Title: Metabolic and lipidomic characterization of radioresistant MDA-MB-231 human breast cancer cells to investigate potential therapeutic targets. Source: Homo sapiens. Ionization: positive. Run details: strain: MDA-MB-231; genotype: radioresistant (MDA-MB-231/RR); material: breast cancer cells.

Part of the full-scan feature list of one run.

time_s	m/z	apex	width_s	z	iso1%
59	810.5	2.2e4	3	-	-
59	829.3	1.9e4	4	-	-
59	716.4	1.8e4	3	-	-
59	704.7	1.8e4	1	-	-
59	985.3	3.0e4	5	1	74
59	822.0	2.3e4	8	-	-
59	772.4	1.7e4	2	-	-
59	987.2	2.3e4	1	-	-
59	593.6	2.0e4	2	-	-
59	792.5	2.0e4	6	-	-
59	564.1	1.9e4	6	-	-
59	608.6	3.2e4	8	-	-
59	768.4	2.8e4	4	-	-
59	810.8	2.0e4	1	-	-
59	563.6	2.0e4	1	-	-
59	836.0	1.9e4	8	-	-
59	632.6	1.7e4	5	-	-
59	703.5	2.5e4	5	-	-
59	750.3	2.5e4	6	-	-
59	584.9	2.2e4	4	-	-
59	744.4	2.2e4	4	-	-
59	896.4	2.0e4	8	-	-
59	614.7	2.4e4	8	-	-
59	504.6	2.1e4	4	-	-
59	747.3	2.0e4	4	-	-
59	575.6	1.9e4	5	-	-
59	1038.6	1.8e4	2	-	-
59	614.3	1.8e4	10	-	-
59	1041.8	1.8e4	4	-	-
59	767.5	1.7e4	2	-	-
59	586.1	1.7e4	3	-	-
59	747.7	2.2e4	4	-	-
59	629.2	2.0e4	3	-	-
59	772.9	1.7e4	1	-	-
59	776.0	1.7e4	3	-	-
60	734.5	3.3e4	7	-	-
60	824.3	2.5e4	4	-	-
60	615.4	2.4e4	3	-	-
60	622.4	2.3e4	5	-	-
60	833.4	2.1e4	5	-	-
60	791.0	2.1e4	4	1	54
60	1015.1	2.0e4	3	-	-
60	1045.1	1.8e4	1	-	-
60	564.5	1.8e4	1	-	-
60	508.7	3.3e4	10	-	-
60	1014.5	3.3e4	7	1	61
60	585.2	2.9e4	5	-	-
60	613.0	2.7e4	10	-	-
60	1169.3	2.6e4	3	-	-
60	824.5	2.6e4	19	-	-
60	833.3	2.4e4	2	-	-
60	627.1	2.2e4	5	-	-
60	640.8	2.1e4	12	-	-
60	537.1	2.0e4	5	-	-
60	799.4	2.0e4	2	-	-
60	780.8	1.9e4	2	-	-
60	730.3	1.8e4	4	-	-
60	532.3	3.4e4	1	1	55
60	611.3	2.9e4	2	-	-
60	1036.9	2.3e4	3	1	79
60	1042.2	2.1e4	2	-	-
60	526.5	2.0e4	1	-	-
60	617.0	1.8e4	5	-	-
60	641.4	1.8e4	4	-	-
60	780.4	1.8e4	8	-	-
60	671.1	1.8e4	4	-	-
60	592.7	3.3e4	4	-	-
60	578.4	3.0e4	6	-	-
60	810.3	2.4e4	4	-	-
60	810.6	2.3e4	1	-	-
60	640.3	1.8e4	6	-	-
60	812.5	1.8e4	9	-	-
60	1026.3	1.8e4	1	-	-
60	733.2	2.5e4	3	-	-
60	607.8	2.1e4	2	-	-
60	826.5	2.1e4	2	-	-
60	769.4	2.0e4	4	1	77
60	1073.0	1.9e4	3	-	-
60	718.8	1.8e4	1	-	-
60	480.8	1.7e4	1	-	-
60	895.6	2.7e4	6	-	-
60	831.0	2.4e4	8	-	-
60	593.9	2.2e4	1	-	-
60	849.6	2.0e4	1	-	-
60	641.1	2.0e4	5	-	-
60	734.2	3.1e4	2	1	58
60	798.5	2.6e4	5	-	-
60	612.1	2.4e4	2	-	-
60	876.6	2.3e4	2	-	-
60	624.3	2.0e4	5	-	-
60	1038.9	1.9e4	10	-	-
60	809.7	1.8e4	3	-	-
60	783.6	2.3e4	7	-	-
60	624.6	2.3e4	9	-	-
60	825.1	1.9e4	3	-	-
60	794.6	1.8e4	1	-	-
61	563.3	3.0e4	6	-	-
61	798.5	2.4e4	7	-	-
61	782.2	2.0e4	2	-	-
61	833.7	1.9e4	2	-	-
